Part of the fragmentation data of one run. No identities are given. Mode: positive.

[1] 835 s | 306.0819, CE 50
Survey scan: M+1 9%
228.4283:100 228.4065:91 256.1674:85 120.5548:84 85.0279:79 71.5684:79 161.6702:79 136.8193:77 51.6142:75 245.6973:73

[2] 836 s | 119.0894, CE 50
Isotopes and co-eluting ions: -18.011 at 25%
73.0839:100 44.9688:74 62.0772:64 54.9647:62

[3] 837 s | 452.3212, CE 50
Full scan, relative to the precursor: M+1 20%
228.4154:100 67.5892:29 117.1252:27 87.3448:26 73.8525:26 54.3381:25 127.7045:25 64.1839:24 52.8233:23 102.1877:23

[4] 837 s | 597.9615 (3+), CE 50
1131.3458:100 546.2348:90 502.6125:87 228.3647:86 993.2045:78

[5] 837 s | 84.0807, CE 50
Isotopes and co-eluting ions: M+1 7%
84.0807:100 56.0494:27

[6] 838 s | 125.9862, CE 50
84.9596:100 70.0649:98 109.0741:68

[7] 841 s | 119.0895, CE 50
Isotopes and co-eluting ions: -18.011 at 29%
73.0842:100 61.4388:71 42.6241:68 76.8691:64

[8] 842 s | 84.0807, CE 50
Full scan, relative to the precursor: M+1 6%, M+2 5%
84.0807:100 56.0494:25

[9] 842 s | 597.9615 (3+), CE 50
228.4305:100 228.3992:54 1178.9286:22 310.2972:22 312.2292:21 203.0825:21 1091.1218:20 181.5085:19 368.3400:19 284.8706:18

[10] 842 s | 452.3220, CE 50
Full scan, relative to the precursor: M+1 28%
228.4120:100 97.4123:29 152.3878:27 58.1114:26 100.5122:25 50.6603:23

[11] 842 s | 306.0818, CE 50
228.4221:100 55.5311:37 53.3062:36 186.6667:32 108.8226:31 52.5093:30

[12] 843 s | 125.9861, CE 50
84.9598:100 70.0651:70 100.0435:59 121.8721:58

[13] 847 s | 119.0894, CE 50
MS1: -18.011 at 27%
73.0844:100 40.6572:58 72.0807:53 72.6413:44

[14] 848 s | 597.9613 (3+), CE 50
228.4330:100 228.4015:97 353.9067:34 770.4011:31

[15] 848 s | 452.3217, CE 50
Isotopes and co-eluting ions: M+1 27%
237.1344:100 225.8511:99 129.8974:91 169.9027:90

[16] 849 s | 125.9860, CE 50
84.9598:100 70.0650:66 41.9762:60

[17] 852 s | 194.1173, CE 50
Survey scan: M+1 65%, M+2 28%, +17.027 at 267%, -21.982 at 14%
135.0442:100 107.0490:37 108.0124:33 101.0731:32

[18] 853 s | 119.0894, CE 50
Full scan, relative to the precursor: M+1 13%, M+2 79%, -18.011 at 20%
46.5939:100 56.0493:98 71.3082:97 50.2381:89 46.9015:82

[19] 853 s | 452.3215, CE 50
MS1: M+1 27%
228.4296:100 228.4048:58 228.4621:49 265.6152:48 201.7172:46 114.1268:45 149.1504:45 61.2504:44 68.3878:42 60.5764:40

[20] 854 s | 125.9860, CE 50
84.9594:100 70.0650:84 85.8708:71

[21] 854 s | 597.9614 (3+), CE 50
228.4025:100 228.4318:92 1620.7904:66 460.2169:65 348.2321:58 163.7001:55 385.2615:53 192.1710:53 963.8909:53 165.0718:52

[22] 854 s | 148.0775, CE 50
84.0446:100 56.0496:79 129.9357:64 142.1048:59 145.1868:50

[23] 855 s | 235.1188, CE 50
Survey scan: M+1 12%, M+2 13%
110.0711:100 235.1204:81 70.0651:40 184.2268:17 83.0601:16

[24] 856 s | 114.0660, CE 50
44.0495:100 114.0669:50

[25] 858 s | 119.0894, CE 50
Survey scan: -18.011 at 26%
73.0842:100 93.1196:51 109.2159:44 42.2198:43 56.8691:41 112.4609:40

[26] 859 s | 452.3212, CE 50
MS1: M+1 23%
228.4205:100 63.4416:39 225.5750:36 95.1061:34 52.3251:31

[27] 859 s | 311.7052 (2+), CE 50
84.0809:100 228.4270:60 70.0651:48 536.1890:38 110.0713:37 86.5344:34 301.6431:33 274.7590:33 213.1067:31 92.6179:30

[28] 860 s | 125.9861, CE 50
70.0651:100 84.9593:52 76.7236:40

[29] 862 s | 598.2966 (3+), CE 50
228.4192:100 1124.9490:28 298.1720:26 860.1343:26 910.7355:26 681.1736:24 466.1516:24 357.2820:24 1363.5232:24 348.3676:23

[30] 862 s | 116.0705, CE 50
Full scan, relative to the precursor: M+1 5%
70.0650:100 116.0705:21

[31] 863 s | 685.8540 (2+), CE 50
228.4156:100 720.7347:53 511.3613:43 160.4271:38

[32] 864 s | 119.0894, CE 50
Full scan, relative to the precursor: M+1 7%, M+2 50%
73.0839:100 113.7727:86 55.6122:79 91.0543:77 84.8375:73 45.0824:71

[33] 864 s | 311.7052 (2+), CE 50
228.4281:100 84.0808:46 110.0716:27 70.0653:25 204.0432:23 369.5142:20 249.6823:20 216.8313:20 69.8992:19 75.3826:19

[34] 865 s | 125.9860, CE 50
84.9597:100 98.0602:86 62.0588:71 40.0402:61

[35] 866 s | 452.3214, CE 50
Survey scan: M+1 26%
228.4050:100 379.3219:54 191.6919:52 263.5586:50 287.2292:49 170.2806:49 97.1122:48 94.7290:47 118.5665:46 113.6033:45

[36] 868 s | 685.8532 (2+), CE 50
228.4249:100 642.3875:66 221.6418:59 142.0982:58 197.7703:55

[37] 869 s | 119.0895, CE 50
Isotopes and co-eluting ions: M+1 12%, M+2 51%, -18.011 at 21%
42.6863:100 73.0839:96 66.1364:90 44.4934:87

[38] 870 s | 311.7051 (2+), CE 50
228.4280:100 84.0809:37 70.0651:26 94.9562:17 365.2531:16 185.5356:16 143.8862:15

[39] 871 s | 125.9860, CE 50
84.9597:100 70.0652:76 98.0604:73 42.0335:67 52.9850:64

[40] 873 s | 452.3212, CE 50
62.9667:100 196.1028:95 78.1118:94 103.1039:84 340.0352:84

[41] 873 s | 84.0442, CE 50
56.0494:100 84.0443:62

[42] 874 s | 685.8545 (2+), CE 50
228.4114:100 192.8184:25 335.0975:25 220.0740:24 334.0209:22

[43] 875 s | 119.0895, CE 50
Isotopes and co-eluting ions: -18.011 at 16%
73.0840:100 78.7355:45 99.6604:44 55.9546:43 80.7217:42 59.5077:38

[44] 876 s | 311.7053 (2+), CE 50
228.4178:100 84.0810:42 110.0715:17 70.0651:16 99.7347:16 227.6261:14 398.2812:13 557.7959:13 190.9992:13 291.8055:13

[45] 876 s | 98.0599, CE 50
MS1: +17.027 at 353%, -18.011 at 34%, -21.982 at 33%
70.0651:100 98.0599:36

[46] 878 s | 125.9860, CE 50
84.9597:100 98.0605:81 70.0650:73 56.0490:71

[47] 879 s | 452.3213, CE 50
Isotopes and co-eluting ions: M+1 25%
228.4174:100 57.0116:20 167.9227:18 98.5960:18 255.7340:17 52.2205:17 82.8571:17

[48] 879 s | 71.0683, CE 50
71.0683:100 49.2306:9

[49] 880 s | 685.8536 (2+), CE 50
228.3990:100 228.4283:92 348.4155:60 143.0351:60 344.9622:60 856.0735:59 162.2600:52 375.6686:49 366.7070:46

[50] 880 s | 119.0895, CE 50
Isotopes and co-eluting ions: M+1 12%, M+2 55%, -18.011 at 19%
108.5597:100 48.8400:100 69.5247:92 44.2396:92 79.0684:89 71.5996:88 79.0130:85

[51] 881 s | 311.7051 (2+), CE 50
228.4028:100 228.4347:72 84.0807:66 70.0651:33 553.3030:25 242.5197:25 603.3564:24 104.9758:23 100.4735:21 114.6584:21

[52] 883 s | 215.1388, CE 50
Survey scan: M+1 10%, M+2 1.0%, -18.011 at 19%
70.0650:100

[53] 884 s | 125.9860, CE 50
84.9597:100 70.0651:92 98.0608:74 63.0142:57 78.0573:56

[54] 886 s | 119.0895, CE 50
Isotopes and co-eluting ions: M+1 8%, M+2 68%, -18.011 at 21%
103.0548:100 73.0842:98 53.1224:93 58.8109:89 53.6994:81 60.1255:81 57.3222:78

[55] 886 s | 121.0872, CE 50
121.0844:100 104.0580:58 74.0786:55 56.0494:23 103.0545:21 93.0703:18 77.9538:16

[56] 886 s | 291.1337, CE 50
98.0964:100 98.0604:27 108.4628:19 67.7078:18 129.9333:17

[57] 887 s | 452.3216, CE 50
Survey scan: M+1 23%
228.4292:100 228.3981:28 50.4437:15 158.8726:14 63.7362:13 130.0644:13 56.4931:12 138.8249:12

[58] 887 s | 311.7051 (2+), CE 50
228.4334:100 228.4003:91 84.0812:33 493.0041:27 124.3944:27 221.6840:26 546.1250:26 73.0738:25 121.2134:24 353.5508:23

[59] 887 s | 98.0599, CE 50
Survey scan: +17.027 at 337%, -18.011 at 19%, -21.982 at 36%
70.0648:100 98.0599:27

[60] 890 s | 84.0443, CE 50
56.0494:100 84.0441:59

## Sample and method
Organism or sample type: Escherichia coli
MS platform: Thermo Orbitrap Exploris 240
Strain: clinical isolate
Time: 4 h
Dose: 4x MIC
Material: culture supernatant
Project: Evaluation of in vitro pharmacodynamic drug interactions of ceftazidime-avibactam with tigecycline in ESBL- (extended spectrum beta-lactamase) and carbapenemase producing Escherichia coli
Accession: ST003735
